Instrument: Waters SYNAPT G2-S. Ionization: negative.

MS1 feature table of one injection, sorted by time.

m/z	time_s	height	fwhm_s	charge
407.274	409	2.4e3	37	-
331.172	414	1.1e6	17	-
567.306	414	8.7e4	13	1
415.190	414	1.8e4	37	1
565.291	414	1.4e4	29	-
495.215	414	1.3e4	17	-
367.135	414	1.0e4	29	-
446.284	414	9.8e3	17	-
251.126	414	9.6e3	25	-
239.127	414	5.5e3	17	-
511.209	414	5.1e3	17	-
333.151	414	4.6e3	20	-
443.221	414	3.5e3	46	1
371.185	414	3.1e3	17	-
290.139	414	2.5e3	37	-
461.231	417	4.7e4	17	1
583.264	417	3.4e4	17	-
511.281	417	3.3e4	12	1
345.150	417	3.0e4	22	-
391.191	417	2.3e4	17	-
429.169	417	2.2e4	17	1
627.362	417	2.2e4	22	-
624.327	417	1.2e4	46	-
483.212	417	9.7e3	20	1
302.140	417	6.5e3	17	-
497.266	417	6.2e3	17	1
397.180	417	4.5e3	24	-
401.210	417	4.1e3	17	-
367.153	422	2.0e4	17	-
229.142	422	1.4e4	17	-
280.619	422	1.3e4	41	2
238.075	422	8.7e3	24	2
287.608	422	8.1e3	25	2
357.259	422	6.3e3	24	-
279.121	422	6.1e3	34	-
441.204	422	4.3e3	66	-
413.136	422	3.5e3	24	-
465.241	426	1.3e6	12	1
528.253	426	1.3e5	13	1
417.206	426	8.5e4	17	1
533.226	426	6.7e4	17	-
550.234	426	1.8e4	25	-
241.142	426	8.2e3	17	-
625.346	426	6.3e3	24	-
463.246	426	5.7e3	25	-
455.220	426	5.1e3	32	1
539.276	426	2.9e3	17	-
378.096	431	5.4e4	17	1
298.141	431	9.9e3	17	1
487.246	431	8.6e3	58	1
245.065	431	6.7e3	29	2
311.165	431	5.6e3	41	1
445.237	431	3.3e3	57	-
353.228	431	3.3e3	29	1
499.281	431	3.0e3	36	-
444.267	431	2.4e3	29	-
369.169	434	9.5e5	12	1
372.169	434	6.6e3	12	-
304.156	434	3.6e3	25	-
607.335	434	3.5e3	20	-
225.060	434	3.1e3	25	-
553.290	434	2.6e3	34	-
471.234	438	4.9e4	12	-
489.261	438	4.7e4	15	1
446.283	438	4.6e4	20	-
510.243	438	3.2e4	24	-
511.245	438	2.0e4	15	-
224.060	438	2.0e4	32	2
419.222	438	2.0e4	12	1
514.267	438	6.8e3	28	-
243.158	438	6.0e3	15	-
473.233	438	4.5e3	41	1
253.142	438	4.2e3	37	-
333.187	438	3.6e3	15	-
297.168	438	2.4e3	20	-
467.256	443	8.2e3	17	1
431.222	443	7.7e3	17	-
315.177	443	7.5e3	17	-
255.158	443	5.7e3	20	1
427.209	443	2.5e3	17	-
359.166	443	2.4e3	29	-
567.306	446	2.3e4	17	-
471.251	446	3.6e3	24	1
291.156	446	2.7e3	12	-
265.106	446	2.4e3	25	-
453.205	451	5.6e3	17	-
512.259	454	2.4e5	17	1
395.201	454	2.2e4	20	1
227.127	454	1.1e4	17	-
535.244	454	8.6e3	17	-
491.277	454	5.0e3	24	-
463.187	454	2.9e3	25	-
397.216	459	1.1e4	15	1
381.223	459	2.8e3	15	-
373.181	459	2.4e3	20	-
223.132	463	3.2e4	25	-
421.220	463	2.5e4	20	1
279.611	463	2.6e3	25	2
288.616	471	9.6e3	45	2
493.272	471	5.8e3	28	-
397.218	474	2.4e4	16	-
325.180	483	3.3e4	28	1
293.176	487	9.4e3	20	1
265.145	491	3.2e3	109	-
455.240	494	1.0e4	12	1
573.168	515	3.0e3	20	-
299.255	547	9.4e3	16	1
116.928	572	3.4e4	156	-
117.928	572	3.5e3	165	-
216.852	572	2.9e3	37	-
271.224	575	3.9e3	17	-
238.833	579	3.7e3	65	-
341.137	592	3.1e3	12	-
339.195	595	6.5e3	76	1
100.933	600	8.5e3	220	-
144.923	600	7.0e3	147	-
200.857	600	4.3e3	96	-
355.153	607	6.4e4	15	1
383.184	643	6.7e3	12	-
265.145	648	2.8e4	28	1
297.149	648	8.5e3	48	1
321.170	763	2.9e3	33	1
134.894	788	6.1e3	225	-
311.164	791	5.7e4	20	1
704.790	796	4.6e3	20	1
484.861	796	4.5e3	24	-
309.169	796	4.5e3	20	1
379.150	796	4.3e3	25	1
636.804	796	3.3e3	20	1
416.874	796	3.0e3	20	-
568.819	796	2.9e3	20	-
788.748	796	2.9e3	20	1
720.763	796	2.6e3	20	-
348.890	796	2.5e3	56	-
248.958	800	3.9e4	20	-
112.985	800	3.1e4	20	-
316.943	800	2.9e4	28	-
180.972	800	1.2e4	28	-
332.917	800	7.7e3	20	-
552.846	800	5.6e3	20	1
620.831	800	5.3e3	15	1
840.761	800	5.2e3	15	-
772.775	800	4.7e3	15	1
264.932	800	4.4e3	56	-
306.914	800	2.5e3	28	-
187.940	808	2.6e3	13	1
116.928	812	2.6e4	16	-
117.928	812	3.0e3	16	-
280.619	816	3.1e3	16	2
145.930	828	1.6e4	36	-
235.924	828	7.7e3	48	1
352.849	828	6.4e3	28	1
101.941	828	4.5e3	43	1
195.912	828	4.3e3	56	-
420.834	828	3.8e3	33	1
356.826	828	2.8e3	36	1
207.930	828	2.6e3	48	-
